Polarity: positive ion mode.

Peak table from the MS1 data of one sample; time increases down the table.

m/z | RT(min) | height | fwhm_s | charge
137.970 | 11.28 | 1.0e1 | 4 | -
282.913 | 11.28 | 4.1e0 | 5 | -
285.908 | 11.28 | 3.0e0 | 4 | -
563.203 | 11.29 | 7.1e0 | 3 | -
143.964 | 11.30 | 2.2e1 | 9 | -
392.176 | 11.30 | 4.1e0 | 3 | -
109.518 | 11.31 | 6.1e0 | 3 | -
269.178 | 11.31 | 5.1e0 | 5 | -
259.210 | 11.31 | 1.3e1 | 4 | -
633.194 | 11.31 | 9.1e0 | 4 | -
185.994 | 11.31 | 5.1e0 | 5 | -
173.136 | 11.31 | 2.0e0 | 4 | -
469.234 | 11.32 | 3.1e1 | 4 | -
111.978 | 11.32 | 1.3e1 | 6 | -
560.191 | 11.32 | 9.1e0 | 3 | -
128.952 | 11.33 | 2.9e1 | 7 | 1
412.216 | 11.33 | 6.1e0 | 5 | -
571.227 | 11.33 | 3.0e0 | 4 | -
423.195 | 11.33 | 2.0e0 | 5 | -
142.961 | 11.34 | 5.1e0 | 5 | -
112.519 | 11.35 | 1.8e1 | 10 | -
537.325 | 11.35 | 5.9e0 | 3 | -
494.319 | 11.35 | 4.1e0 | 4 | -
622.223 | 11.35 | 3.0e0 | 3 | -
579.289 | 11.36 | 3.0e1 | 3 | -
117.960 | 11.36 | 7.1e0 | 3 | -
102.091 | 11.36 | 5.1e0 | 4 | -
101.969 | 11.36 | 4.1e0 | 5 | -
636.230 | 11.36 | 6.1e0 | 4 | -
239.889 | 11.36 | 3.0e0 | 4 | -
241.893 | 11.37 | 1.9e1 | 4 | -
287.135 | 11.38 | 5.1e0 | 4 | -
101.011 | 11.38 | 4.1e0 | 5 | -
165.996 | 11.39 | 1.3e1 | 4 | -
145.948 | 11.40 | 2.1e1 | 5 | -
113.018 | 11.40 | 1.8e1 | 7 | -
110.520 | 11.40 | 8.8e0 | 9 | -
559.159 | 11.40 | 5.1e0 | 4 | -
186.963 | 11.41 | 3.7e1 | 5 | -
139.990 | 11.41 | 3.5e1 | 12 | -
